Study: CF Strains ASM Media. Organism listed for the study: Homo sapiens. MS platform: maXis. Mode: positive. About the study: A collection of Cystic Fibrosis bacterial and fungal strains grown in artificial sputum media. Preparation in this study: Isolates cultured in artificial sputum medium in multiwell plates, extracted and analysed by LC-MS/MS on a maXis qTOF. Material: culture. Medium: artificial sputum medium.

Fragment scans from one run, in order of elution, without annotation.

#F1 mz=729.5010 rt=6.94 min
695.3558 = 8, 642.9739 = 9, 526.2407 = 8, 525.2286 = 8, 379.2081 = 15, 377.2491 = 19, 376.2460 = 100, 376.1637 = 10, 350.2550 = 8, 339.1796 = 8, 265.2718 = 9, 185.0712 = 9, 184.0747 = 21, 105.0748 = 9

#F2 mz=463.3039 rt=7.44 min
463.3042 = 100, 461.2961 = 9, 461.2577 = 9, 447.3609 = 10, 353.1224 = 15, 211.0757 = 9, 199.0991 = 12, 184.0750 = 10, 174.1318 = 11, 167.0699 = 9, 127.0348 = 9, 120.0883 = 9, 111.0421 = 11, 98.0936 = 10

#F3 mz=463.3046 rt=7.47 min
463.3058 = 100, 461.3089 = 9, 337.1574 = 8, 316.8478 = 8, 294.6819 = 9, 293.1823 = 8, 199.0895 = 8, 188.0632 = 9, 184.1020 = 8, 171.0651 = 12, 169.1059 = 8, 155.0694 = 10, 142.9503 = 9, 133.1034 = 8

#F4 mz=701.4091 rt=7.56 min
701.4100 = 100, 698.4756 = 6, 556.3497 = 13, 555.3465 = 20, 531.2726 = 13, 503.2544 = 17, 410.2921 = 13, 409.2947 = 29, 346.2419 = 9, 345.2363 = 7, 315.1046 = 17, 211.1324 = 9, 184.0735 = 15, 87.0439 = 6

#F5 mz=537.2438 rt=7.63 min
537.2411 = 13, 491.2449 = 16, 490.2438 = 24, 444.2419 = 22, 443.2409 = 19, 369.1516 = 13, 368.1341 = 23, 323.1106 = 12, 321.1340 = 100, 311.2675 = 11, 264.0981 = 11, 226.1151 = 11, 199.0212 = 68, 136.0526 = 17

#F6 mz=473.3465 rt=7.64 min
473.3467 = 100, 262.1473 = 9, 253.0770 = 9, 219.1747 = 9, 218.1702 = 10, 213.0750 = 13, 212.0615 = 9, 185.1363 = 9, 185.0885 = 13, 184.0742 = 8, 148.1178 = 8, 133.0711 = 9, 123.0845 = 9, 121.0639 = 10

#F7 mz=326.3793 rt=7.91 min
326.3821 = 100, 259.2043 = 11, 190.0369 = 10, 187.0835 = 9, 186.2231 = 63, 186.0924 = 17, 184.2073 = 12, 177.1322 = 9, 173.0883 = 11, 172.0746 = 20, 164.9849 = 9, 159.0737 = 23, 120.9983 = 8, 110.1077 = 14

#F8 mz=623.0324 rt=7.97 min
623.0303 = 92, 558.0142 = 25, 541.0106 = 44, 540.0041 = 100, 484.4064 = 22, 483.4090 = 29, 477.9846 = 50, 475.9901 = 30, 457.9817 = 18, 455.9861 = 24, 415.9775 = 21, 413.9744 = 17, 393.9729 = 31, 277.1679 = 18

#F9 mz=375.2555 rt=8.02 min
253.1246 = 9, 204.0991 = 9, 195.1237 = 8, 189.0942 = 14, 184.0750 = 8, 166.0914 = 14, 153.0673 = 8, 143.0866 = 100, 137.1377 = 9, 123.1184 = 9, 115.0530 = 9, 105.0688 = 9, 95.0851 = 8, 88.0333 = 11

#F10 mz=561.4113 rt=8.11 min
559.4692 = 48, 501.3273 = 82, 480.3549 = 36, 479.3488 = 71, 326.1571 = 30, 309.2357 = 32, 289.1422 = 31, 204.1614 = 36, 176.1361 = 36, 175.1331 = 74, 117.0935 = 44, 108.0865 = 100, 99.0843 = 44, 87.0453 = 36

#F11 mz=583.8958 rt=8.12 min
583.8996 = 100, 505.3452 = 51, 488.3257 = 49, 447.2932 = 67, 390.2549 = 66, 389.2587 = 65, 377.2403 = 46, 371.2758 = 50, 325.2028 = 68, 233.1738 = 63, 186.1320 = 47, 121.1054 = 47, 117.0900 = 52, 110.1076 = 52

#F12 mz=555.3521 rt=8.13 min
555.3456 = 100, 479.3414 = 36, 409.2945 = 39, 380.1646 = 20, 367.2220 = 27, 357.1923 = 43, 308.1530 = 34, 211.1317 = 39, 201.0940 = 20, 187.0561 = 32, 184.0761 = 38, 177.1468 = 24, 124.9994 = 20, 104.1065 = 26

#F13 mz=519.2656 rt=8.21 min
519.2607 = 100, 517.3459 = 27, 483.1608 = 15, 363.1728 = 15, 332.1476 = 14, 327.3108 = 15, 308.1263 = 12, 307.1148 = 26, 306.2832 = 13, 216.0197 = 14, 174.0399 = 13, 159.0768 = 14, 158.0530 = 15, 129.0366 = 12

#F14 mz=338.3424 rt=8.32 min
336.2536 = 15, 297.1405 = 8, 225.1329 = 24, 224.1305 = 100, 196.0996 = 9, 195.0903 = 29, 194.0825 = 13, 184.1775 = 8, 153.1165 = 8, 152.1086 = 13, 150.0961 = 13, 137.0982 = 13, 135.1200 = 8, 134.1029 = 9

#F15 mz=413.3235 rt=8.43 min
413.3249 = 100, 330.2481 = 13, 328.0812 = 19, 327.0794 = 18, 283.2652 = 21, 202.1053 = 29, 193.9563 = 12, 184.0766 = 20, 177.1718 = 12, 162.0818 = 13, 149.0628 = 13, 131.0518 = 14, 117.0707 = 16, 93.0729 = 17

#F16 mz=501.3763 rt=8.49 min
501.3780 = 100, 499.3655 = 8, 311.2714 = 9, 221.0447 = 8, 211.0555 = 8, 179.0734 = 12, 166.1385 = 8, 151.0763 = 13, 149.0643 = 8, 137.1005 = 8, 132.0916 = 8, 122.9237 = 10, 95.0870 = 8, 62.8923 = 9

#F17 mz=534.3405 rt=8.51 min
534.3402 = 100, 478.3468 = 6, 475.3103 = 6, 423.2177 = 11, 422.2162 = 29, 412.4294 = 6, 367.2651 = 6, 366.1512 = 10, 362.1933 = 6, 256.1092 = 7, 204.2353 = 7, 193.1295 = 7, 124.1099 = 6, 84.0817 = 6

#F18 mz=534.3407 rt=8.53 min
534.3396 = 100, 479.2849 = 5, 478.2790 = 6, 423.2229 = 7, 422.2146 = 38, 367.1587 = 5, 339.9127 = 5, 296.1783 = 5, 278.1675 = 5, 222.1091 = 7, 192.0978 = 5, 185.0797 = 5, 157.8332 = 5, 86.0987 = 6

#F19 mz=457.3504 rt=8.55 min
457.3492 = 100, 439.3494 = 14, 438.3341 = 11, 386.3093 = 9, 386.2741 = 8, 371.2528 = 8, 265.2169 = 8, 263.1716 = 8, 256.0836 = 8, 203.0693 = 8, 145.1019 = 8, 144.0831 = 8, 109.1003 = 8, 95.0849 = 9

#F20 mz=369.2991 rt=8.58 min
369.2977 = 100, 325.3358 = 15, 324.3271 = 15, 268.2948 = 9, 187.1486 = 11, 186.0923 = 9, 184.1864 = 10, 165.1661 = 11, 159.1143 = 9, 147.1192 = 9, 138.1497 = 9, 107.0833 = 8, 97.0665 = 9, 86.0599 = 11

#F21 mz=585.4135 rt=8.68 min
397.3669 = 29, 336.2168 = 11, 302.1266 = 13, 281.1623 = 17, 280.1558 = 100, 278.1377 = 10, 265.2596 = 11, 264.2655 = 15, 262.1461 = 45, 234.1503 = 51, 207.1400 = 20, 188.1075 = 11, 154.0857 = 13, 87.0421 = 10

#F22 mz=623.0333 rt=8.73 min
623.0325 = 94, 620.4085 = 17, 540.1121 = 16, 540.0048 = 100, 478.9804 = 18, 477.9879 = 25, 475.9995 = 23, 457.9881 = 32, 413.9795 = 18, 399.2272 = 13, 393.9726 = 15, 353.9618 = 13, 190.0891 = 16, 127.0751 = 15

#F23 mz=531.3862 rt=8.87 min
423.1979 = 17, 385.2592 = 14, 309.2031 = 18, 281.1750 = 22, 237.1474 = 17, 213.0767 = 18, 195.0719 = 21, 193.1192 = 26, 193.0487 = 17, 182.9627 = 13, 177.0905 = 100, 149.0604 = 17, 138.0613 = 13, 117.0944 = 14

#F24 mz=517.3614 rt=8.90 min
517.3617 = 100, 515.3946 = 37, 461.2860 = 20, 405.2322 = 40, 303.1709 = 37, 279.1557 = 22, 275.1792 = 31, 251.1643 = 18, 247.1084 = 23, 219.1756 = 27, 205.1257 = 18, 177.0946 = 24, 163.1132 = 32, 107.0515 = 26

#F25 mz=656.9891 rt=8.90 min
506.3368 = 32, 505.3439 = 35, 447.2990 = 32, 389.2499 = 59, 291.2139 = 33, 233.1769 = 63, 215.1633 = 28, 186.1269 = 39, 175.1351 = 71, 157.1239 = 32, 118.0944 = 47, 117.0915 = 100, 115.0769 = 33, 108.0896 = 32

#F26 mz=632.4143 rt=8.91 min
632.4153 = 100, 630.4249 = 15, 629.4121 = 14, 576.3918 = 13, 572.3929 = 14, 522.3013 = 6, 520.2921 = 12, 461.2634 = 10, 460.2704 = 12, 294.0951 = 6, 251.0917 = 6, 216.1365 = 8, 132.1076 = 7, 111.0798 = 6

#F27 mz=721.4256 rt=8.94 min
721.4270 = 94, 719.4523 = 66, 718.4472 = 100, 685.4390 = 14, 663.4476 = 15, 661.3878 = 13, 658.4306 = 17, 579.5338 = 14, 578.5240 = 17, 577.5153 = 43, 551.3352 = 14, 546.3033 = 19, 184.0743 = 59, 109.1002 = 17

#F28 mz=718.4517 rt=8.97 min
718.4519 = 100, 716.4427 = 8, 715.4498 = 10, 659.4495 = 7, 658.4278 = 16, 606.3314 = 5, 578.5209 = 10, 577.5199 = 18, 547.3039 = 8, 546.3022 = 21, 486.2849 = 7, 353.1786 = 6, 352.1771 = 5, 184.0759 = 39

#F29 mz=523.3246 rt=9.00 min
523.3243 = 100, 521.3101 = 19, 411.2124 = 14, 279.1348 = 13, 265.1219 = 18, 264.1228 = 27, 217.1019 = 11, 192.1347 = 18, 190.1218 = 22, 169.1885 = 11, 163.1211 = 11, 154.1142 = 12, 150.0912 = 13, 140.0684 = 20

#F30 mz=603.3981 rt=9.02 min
603.3995 = 100, 544.3815 = 13, 543.3779 = 35, 542.3474 = 14, 522.4022 = 12, 521.3945 = 20, 519.3339 = 10, 491.2736 = 28, 409.2743 = 17, 389.2040 = 12, 387.2603 = 11, 362.1945 = 10, 325.2144 = 16, 223.1445 = 17

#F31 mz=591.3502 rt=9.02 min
591.3520 = 100, 532.3271 = 23, 531.3313 = 50, 480.2242 = 15, 381.2795 = 13, 350.1637 = 15, 322.1702 = 21, 299.1498 = 14, 282.1441 = 12, 281.1380 = 29, 263.1303 = 46, 251.1357 = 13, 235.1336 = 52, 219.1392 = 13

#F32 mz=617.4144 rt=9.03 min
617.4144 = 100, 557.3887 = 35, 540.0037 = 28, 507.2939 = 21, 505.2908 = 44, 477.3140 = 21, 447.2566 = 20, 446.2542 = 32, 423.2805 = 19, 333.1406 = 20, 295.1296 = 26, 251.0885 = 23, 239.0945 = 21, 184.0721 = 22

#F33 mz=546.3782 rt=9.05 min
546.3780 = 100, 544.3655 = 52, 435.2540 = 29, 434.2524 = 22, 432.2399 = 33, 322.1615 = 40, 320.1070 = 21, 304.1530 = 24, 266.7828 = 16, 230.1533 = 17, 228.0891 = 19, 209.0471 = 16, 189.1308 = 17, 148.1105 = 19

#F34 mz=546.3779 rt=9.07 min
546.3753 = 100, 544.3661 = 49, 435.2532 = 24, 434.2513 = 36, 433.2482 = 26, 432.2358 = 17, 378.2335 = 28, 360.2209 = 20, 322.1644 = 54, 322.1203 = 14, 276.1586 = 28, 184.0695 = 14, 169.0540 = 20, 110.0618 = 14

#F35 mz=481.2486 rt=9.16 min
481.2491 = 100, 426.1911 = 10, 425.1873 = 12, 394.3406 = 12, 287.1980 = 11, 286.1956 = 10, 257.8108 = 11, 191.0741 = 12, 171.0828 = 18, 159.0795 = 23, 156.0922 = 11, 132.0961 = 14, 120.0904 = 10, 116.0556 = 12

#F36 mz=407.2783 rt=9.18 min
407.2766 = 47, 389.7748 = 13, 297.1628 = 16, 295.1525 = 100, 267.0004 = 11, 264.2746 = 21, 204.9688 = 12, 203.9399 = 14, 188.0498 = 13, 186.0923 = 11, 184.0749 = 22, 183.0278 = 42, 178.1707 = 12, 95.0830 = 12

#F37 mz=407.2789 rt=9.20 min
407.2795 = 35, 391.7004 = 13, 338.2836 = 14, 326.2901 = 12, 311.2080 = 14, 296.1616 = 21, 295.1527 = 100, 264.2765 = 20, 184.0766 = 47, 183.0284 = 56, 160.9828 = 12, 133.1102 = 12, 125.0030 = 14, 86.0987 = 14

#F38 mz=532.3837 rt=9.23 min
475.2996 = 28, 423.1978 = 30, 419.2534 = 28, 285.1330 = 30, 270.1376 = 32, 269.1382 = 21, 213.0765 = 100, 211.0606 = 27, 193.0498 = 42, 177.0572 = 34, 167.0725 = 45, 149.0587 = 45, 139.0741 = 29, 123.0808 = 25

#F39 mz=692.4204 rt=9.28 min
692.4196 = 100, 690.4568 = 6, 689.4804 = 7, 689.4465 = 7, 551.4977 = 11, 436.4541 = 6, 375.2007 = 7, 249.1269 = 7, 221.1538 = 6, 220.2354 = 8, 195.1236 = 6, 184.0750 = 12, 117.0933 = 8, 95.0811 = 6

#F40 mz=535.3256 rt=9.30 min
535.3227 = 100, 496.3977 = 15, 477.3181 = 26, 476.2956 = 22, 419.2445 = 25, 309.1774 = 16, 282.2734 = 20, 236.1258 = 16, 211.0640 = 53, 195.0641 = 16, 167.0724 = 17, 150.0717 = 17, 149.0613 = 19, 121.0683 = 19

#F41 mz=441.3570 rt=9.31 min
441.3559 = 100, 356.3026 = 17, 341.7107 = 13, 328.1927 = 19, 327.3127 = 25, 326.3093 = 19, 253.2699 = 13, 189.1610 = 13, 177.1295 = 13, 167.0358 = 23, 165.0512 = 13, 145.0493 = 14, 125.0255 = 15, 109.1004 = 14

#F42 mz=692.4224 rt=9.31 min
692.4204 = 100, 551.5080 = 24, 385.2546 = 26, 357.1454 = 24, 345.2201 = 25, 285.1326 = 21, 272.1409 = 22, 260.1653 = 39, 225.8642 = 21, 185.0768 = 28, 184.0746 = 71, 175.1404 = 25, 117.0910 = 23, 115.0833 = 23

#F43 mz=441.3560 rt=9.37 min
441.3565 = 100, 422.3913 = 6, 328.1881 = 8, 269.2333 = 6, 263.7170 = 7, 191.0493 = 6, 184.0694 = 6, 183.0676 = 10, 176.0939 = 8, 129.0726 = 6, 125.0210 = 6, 118.0881 = 6, 109.1024 = 11, 85.0633 = 7

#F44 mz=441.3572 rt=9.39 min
441.3573 = 100, 439.3990 = 11, 352.3602 = 10, 328.1972 = 15, 318.2926 = 9, 263.2780 = 10, 251.2302 = 10, 178.0114 = 10, 167.0593 = 9, 157.1070 = 9, 143.1283 = 9, 113.0747 = 10, 97.1037 = 16, 56.9122 = 10

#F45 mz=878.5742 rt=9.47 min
749.4202 = 21, 693.3616 = 29, 675.3464 = 22, 637.2993 = 36, 619.2896 = 22, 583.3737 = 18, 581.2368 = 64, 528.3030 = 49, 527.3008 = 78, 471.2385 = 69, 417.1877 = 19, 416.1785 = 28, 415.1765 = 100, 305.9795 = 23

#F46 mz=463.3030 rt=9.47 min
463.3030 = 100, 461.4062 = 18, 405.3304 = 13, 355.1904 = 15, 351.1762 = 34, 296.2394 = 15, 241.0636 = 14, 223.0614 = 13, 192.1002 = 14, 157.0524 = 21, 141.0904 = 16, 141.0591 = 14, 127.1085 = 13, 109.1273 = 14

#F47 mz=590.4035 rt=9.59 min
590.4016 = 100, 479.2760 = 15, 478.3265 = 14, 478.2766 = 26, 367.1511 = 11, 366.1573 = 17, 320.1461 = 11, 310.3099 = 12, 290.2137 = 15, 221.1156 = 18, 181.0802 = 9, 177.0889 = 35, 163.0698 = 11, 117.0966 = 10

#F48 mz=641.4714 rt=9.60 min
586.4036 = 7, 478.3270 = 8, 477.3214 = 20, 298.1664 = 8, 282.1644 = 6, 281.1593 = 20, 280.1558 = 100, 278.1395 = 13, 263.1479 = 7, 262.1455 = 30, 235.1545 = 12, 234.1500 = 56, 216.1453 = 6, 207.1378 = 12

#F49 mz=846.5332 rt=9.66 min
846.5363 = 100, 844.5280 = 43, 843.5283 = 21, 842.5380 = 15, 787.5031 = 12, 786.5016 = 17, 784.5140 = 16, 662.6104 = 10, 449.2712 = 10, 399.2466 = 10, 367.1415 = 12, 188.1044 = 9, 184.0740 = 51, 125.0053 = 14

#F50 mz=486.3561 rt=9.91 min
486.3586 = 100, 484.3689 = 16, 377.1848 = 20, 375.2361 = 26, 374.2315 = 68, 265.0715 = 15, 262.1050 = 20, 222.2281 = 14, 201.1222 = 14, 182.0925 = 14, 181.0844 = 20, 163.1185 = 16, 123.1175 = 13, 102.9098 = 14

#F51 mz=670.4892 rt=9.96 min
610.4641 = 100, 498.3420 = 51, 456.2877 = 59, 414.2875 = 77, 396.2751 = 69, 340.2103 = 57, 338.3422 = 77, 321.3187 = 72, 302.1587 = 45, 284.1512 = 56, 256.1543 = 49, 238.1437 = 48, 228.0908 = 61, 211.0592 = 45

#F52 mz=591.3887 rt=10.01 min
591.3880 = 100, 589.4042 = 22, 589.3519 = 19, 588.5316 = 24, 588.4193 = 19, 546.3547 = 23, 497.2820 = 21, 426.4046 = 18, 367.1335 = 30, 310.3107 = 37, 286.1388 = 49, 264.1562 = 25, 227.1206 = 24, 198.0948 = 18

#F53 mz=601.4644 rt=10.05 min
601.4688 = 100, 434.2914 = 17, 422.2583 = 16, 421.2558 = 31, 322.1685 = 25, 304.1626 = 20, 295.1858 = 12, 285.1176 = 12, 264.2712 = 16, 249.1870 = 14, 219.1220 = 12, 187.1027 = 12, 165.0856 = 12, 131.0952 = 13

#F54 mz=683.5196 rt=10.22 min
628.4658 = 10, 626.4418 = 13, 574.3342 = 20, 382.2221 = 21, 364.2157 = 15, 309.1537 = 17, 308.1508 = 100, 306.1351 = 19, 291.1440 = 11, 290.1403 = 23, 280.1529 = 12, 269.1025 = 14, 262.1461 = 19, 251.0937 = 25

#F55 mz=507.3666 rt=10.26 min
507.3669 = 100, 505.3484 = 11, 505.2811 = 6, 395.2380 = 19, 394.2320 = 14, 283.1166 = 6, 282.2777 = 5, 278.8781 = 5, 242.1173 = 6, 211.0610 = 8, 201.1617 = 6, 193.0492 = 9, 169.0488 = 7, 104.1071 = 7

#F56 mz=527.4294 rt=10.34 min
527.4299 = 100, 525.4147 = 9, 525.2647 = 7, 430.3580 = 7, 414.2759 = 7, 347.3297 = 7, 319.3041 = 7, 264.2368 = 7, 240.2064 = 6, 225.1416 = 7, 210.1551 = 7, 102.1369 = 7, 98.0600 = 7, 95.0849 = 6

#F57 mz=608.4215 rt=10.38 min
608.4224 = 100, 606.4093 = 50, 605.4025 = 51, 604.4342 = 12, 547.3987 = 13, 496.3063 = 13, 495.2946 = 44, 493.2740 = 22, 299.1514 = 13, 239.0557 = 35, 238.0733 = 13, 225.0774 = 36, 223.0643 = 21, 221.0465 = 23

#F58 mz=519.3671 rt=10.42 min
519.3662 = 100, 517.3881 = 10, 409.2506 = 6, 408.2400 = 12, 407.2403 = 31, 363.1728 = 24, 307.1111 = 20, 271.1892 = 5, 252.0576 = 6, 251.0436 = 7, 249.1331 = 6, 222.0444 = 5, 179.1458 = 5, 163.1439 = 6

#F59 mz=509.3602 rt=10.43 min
509.3579 = 100, 506.3721 = 14, 500.8940 = 16, 381.3866 = 15, 334.2336 = 13, 256.2576 = 15, 254.2496 = 14, 187.1540 = 14, 180.1076 = 22, 178.1733 = 13, 147.1178 = 14, 123.1164 = 27, 109.0983 = 14, 89.0602 = 15

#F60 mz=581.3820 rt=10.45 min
581.3801 = 100, 579.4184 = 16, 497.2801 = 22, 479.4009 = 16, 397.2509 = 23, 273.1318 = 16, 264.2755 = 21, 264.1261 = 49, 236.1324 = 25, 221.0974 = 22, 192.1399 = 34, 179.0446 = 17, 169.0668 = 17, 111.1215 = 18
